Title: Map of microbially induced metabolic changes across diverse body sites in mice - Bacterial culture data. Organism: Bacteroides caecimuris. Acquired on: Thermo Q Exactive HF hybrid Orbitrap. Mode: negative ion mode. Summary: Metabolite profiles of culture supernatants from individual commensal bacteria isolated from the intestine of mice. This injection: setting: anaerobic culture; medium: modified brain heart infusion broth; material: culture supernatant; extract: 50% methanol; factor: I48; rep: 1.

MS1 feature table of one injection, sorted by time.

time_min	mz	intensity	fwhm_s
10.00	207.836	4.8e4	19
10.05	145.931	1.6e4	18
10.07	100.914	1.4e4	8
10.10	116.035	3.1e4	19
10.10	114.933	2.2e4	16
10.17	146.927	1.2e4	44
10.18	101.941	1.7e4	20
10.23	100.926	2.9e4	4
10.24	114.933	1.7e4	13
10.28	96.969	1.9e4	9
10.34	100.926	3.3e4	12
10.36	125.873	2.7e4	34
10.37	117.918	4.5e4	14
10.38	116.035	2.7e4	9
10.39	100.926	2.5e4	4
10.44	209.833	2.4e4	96
10.46	215.867	6.8e4	105
10.49	114.933	1.5e4	7
10.53	207.836	7.7e4	90
10.55	116.035	2.5e4	10
10.58	100.926	2.0e4	3
10.62	127.870	1.4e4	91
10.63	117.928	2.7e4	21
10.63	125.873	2.2e4	16
10.63	116.035	2.1e4	5
10.68	217.864	4.1e4	108
10.74	114.933	1.3e4	39
10.75	117.918	2.8e4	8
10.80	133.014	3.2e4	79
10.85	116.035	2.2e4	17
10.85	257.818	1.5e4	4
10.87	96.969	1.3e4	3
10.89	257.818	1.5e4	3
10.90	197.807	4.9e4	60
10.90	199.804	2.4e4	21
10.90	100.926	1.6e4	4
10.91	117.919	2.7e4	5
10.92	195.810	4.6e4	20
10.94	257.818	1.6e4	5
10.99	142.928	4.0e4	33
10.99	116.035	2.4e4	5
11.00	117.919	2.7e4	5
11.05	117.928	2.5e4	7
11.10	117.918	2.7e4	8
11.13	116.035	2.2e4	5
11.16	117.919	2.6e4	6
11.16	117.928	2.6e4	14
11.18	257.818	1.3e4	6
11.24	116.035	2.3e4	7
11.25	100.925	1.9e4	24
11.32	114.933	1.3e4	4
11.35	117.918	2.6e4	11
11.35	117.928	2.4e4	8
11.37	96.960	2.0e4	4
11.38	116.035	2.4e4	8
11.38	100.926	1.7e4	4
11.46	116.035	2.2e4	9
11.46	100.926	1.5e4	5
11.47	117.928	2.4e4	3
11.49	142.928	3.9e4	9
11.52	117.918	2.8e4	21
11.53	117.928	2.4e4	11
11.64	100.926	1.7e4	4
11.66	116.035	2.4e4	11
11.70	100.925	1.9e4	12
11.72	100.926	1.5e4	5
11.76	207.836	3.7e4	14
11.78	118.924	3.7e4	3
11.92	117.919	2.8e4	6
11.97	100.926	1.3e4	4
